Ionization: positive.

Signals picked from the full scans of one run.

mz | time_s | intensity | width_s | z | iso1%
551.488 | 1014 | 3.4e1 | 10 | - | -
535.457 | 1014 | 3.1e1 | 7 | - | -
362.914 | 1014 | 2.2e1 | 4 | - | -
511.478 | 1014 | 2.0e1 | 5 | - | -
541.504 | 1014 | 2.0e1 | 5 | - | -
528.514 | 1014 | 1.8e1 | 5 | - | -
621.554 | 1015 | 6.1e1 | 7 | - | -
562.481 | 1015 | 5.1e1 | 4 | - | -
588.497 | 1015 | 4.9e1 | 15 | - | -
158.965 | 1015 | 4.1e1 | 20 | - | -
567.514 | 1015 | 3.3e1 | 4 | - | -
573.469 | 1015 | 3.2e1 | 4 | - | -
590.521 | 1015 | 6.9e1 | 28 | - | -
265.953 | 1015 | 5.9e1 | 3 | - | -
630.535 | 1015 | 5.7e1 | 8 | - | -
602.518 | 1015 | 5.3e1 | 4 | - | -
591.516 | 1015 | 5.2e1 | 7 | - | -
642.537 | 1015 | 4.1e1 | 11 | - | -
556.538 | 1015 | 3.1e1 | 2 | - | -
598.578 | 1015 | 3.0e1 | 5 | - | -
728.640 | 1015 | 2.6e1 | 3 | - | -
401.910 | 1015 | 2.1e1 | 5 | - | -
604.535 | 1016 | 7.3e1 | 9 | - | -
607.533 | 1016 | 5.8e1 | 3 | - | -
652.615 | 1016 | 5.1e1 | 4 | - | -
591.504 | 1016 | 4.9e1 | 4 | - | -
647.569 | 1016 | 3.5e1 | 4 | - | -
734.681 | 1016 | 3.2e1 | 3 | - | -
584.565 | 1016 | 2.8e1 | 5 | - | -
682.563 | 1016 | 2.2e1 | 4 | - | -
720.687 | 1016 | 1.7e1 | 4 | - | -
111.021 | 1016 | 1.5e1 | 5 | - | -
469.898 | 1016 | 1.5e1 | 5 | - | -
616.526 | 1016 | 6.0e1 | 23 | - | -
664.623 | 1016 | 5.7e1 | 7 | - | -
633.556 | 1016 | 4.3e1 | 4 | - | -
526.487 | 1016 | 4.1e1 | 5 | - | -
643.533 | 1016 | 3.7e1 | 7 | - | -
584.462 | 1016 | 2.9e1 | 4 | - | -
537.468 | 1016 | 2.7e1 | 4 | - | -
703.606 | 1016 | 1.9e1 | 6 | - | -
566.523 | 1017 | 6.4e1 | 7 | - | -
538.488 | 1017 | 6.0e1 | 7 | - | -
686.595 | 1017 | 4.5e1 | 5 | - | -
560.464 | 1017 | 4.3e1 | 7 | - | -
508.452 | 1017 | 2.9e1 | 5 | - | -
570.544 | 1017 | 2.6e1 | 6 | - | -
547.447 | 1017 | 2.4e1 | 6 | - | -
764.662 | 1017 | 1.8e1 | 3 | - | -
582.538 | 1017 | 5.6e1 | 4 | - | -
631.536 | 1017 | 4.3e1 | 4 | - | -
442.272 | 1017 | 1.7e1 | 8 | - | -
957.457 | 1018 | 5.3e1 | 3 | - | -
610.588 | 1018 | 5.0e1 | 3 | - | -
520.449 | 1019 | 2.3e1 | 3 | - | -
284.173 | 1019 | 8.3e1 | 3 | - | -
268.251 | 1019 | 4.6e1 | 4 | - | -
198.182 | 1019 | 3.6e1 | 4 | - | -
212.193 | 1019 | 3.0e1 | 4 | - | -
599.461 | 1019 | 2.5e1 | 5 | - | -
209.149 | 1019 | 2.4e1 | 4 | - | -
374.279 | 1020 | 7.3e1 | 3 | - | -
304.289 | 1020 | 3.3e1 | 4 | - | -
375.290 | 1020 | 2.5e1 | 3 | - | -
376.292 | 1020 | 6.5e1 | 4 | - | -
254.241 | 1020 | 4.8e1 | 3 | - | -
175.147 | 1020 | 4.6e1 | 5 | - | -
211.164 | 1021 | 4.4e1 | 3 | - | -
144.984 | 1021 | 5.2e1 | 32 | - | -
954.531 | 1021 | 4.8e1 | 9 | 1 | 96
640.543 | 1021 | 2.6e1 | 3 | - | -
616.527 | 1022 | 6.2e1 | 4 | - | -
595.554 | 1022 | 4.2e1 | 2 | - | -
226.946 | 1022 | 7.4e1 | 5 | - | -
567.529 | 1022 | 4.7e1 | 3 | - | -
526.494 | 1022 | 4.5e1 | 5 | - | -
621.388 | 1022 | 4.5e1 | 5 | - | -
645.554 | 1022 | 3.8e1 | 2 | - | -
533.426 | 1022 | 3.1e1 | 5 | - | -
821.479 | 1022 | 2.8e1 | 3 | - | -
619.375 | 1022 | 1.8e1 | 4 | - | -
674.588 | 1023 | 5.7e1 | 4 | - | -
539.484 | 1023 | 3.5e1 | 5 | - | -
508.451 | 1023 | 3.5e1 | 7 | - | -
669.557 | 1023 | 2.6e1 | 4 | - | -
414.254 | 1023 | 2.3e1 | 3 | - | -
471.301 | 1023 | 2.0e1 | 4 | - | -
591.516 | 1023 | 5.8e1 | 5 | - | -
690.610 | 1023 | 5.7e1 | 7 | - | -
933.434 | 1023 | 4.4e1 | 7 | - | -
626.511 | 1023 | 3.2e1 | 3 | - | -
523.448 | 1023 | 3.1e1 | 5 | - | -
509.438 | 1023 | 2.6e1 | 5 | - | -
494.429 | 1023 | 2.5e1 | 2 | - | -
362.915 | 1023 | 2.0e1 | 5 | - | -
822.469 | 1023 | 1.5e1 | 4 | - | -
604.526 | 1024 | 8.1e1 | 4 | - | -
576.503 | 1024 | 7.9e1 | 9 | - | -
588.505 | 1024 | 7.6e1 | 9 | 1 | 56
548.470 | 1024 | 6.2e1 | 4 | - | -
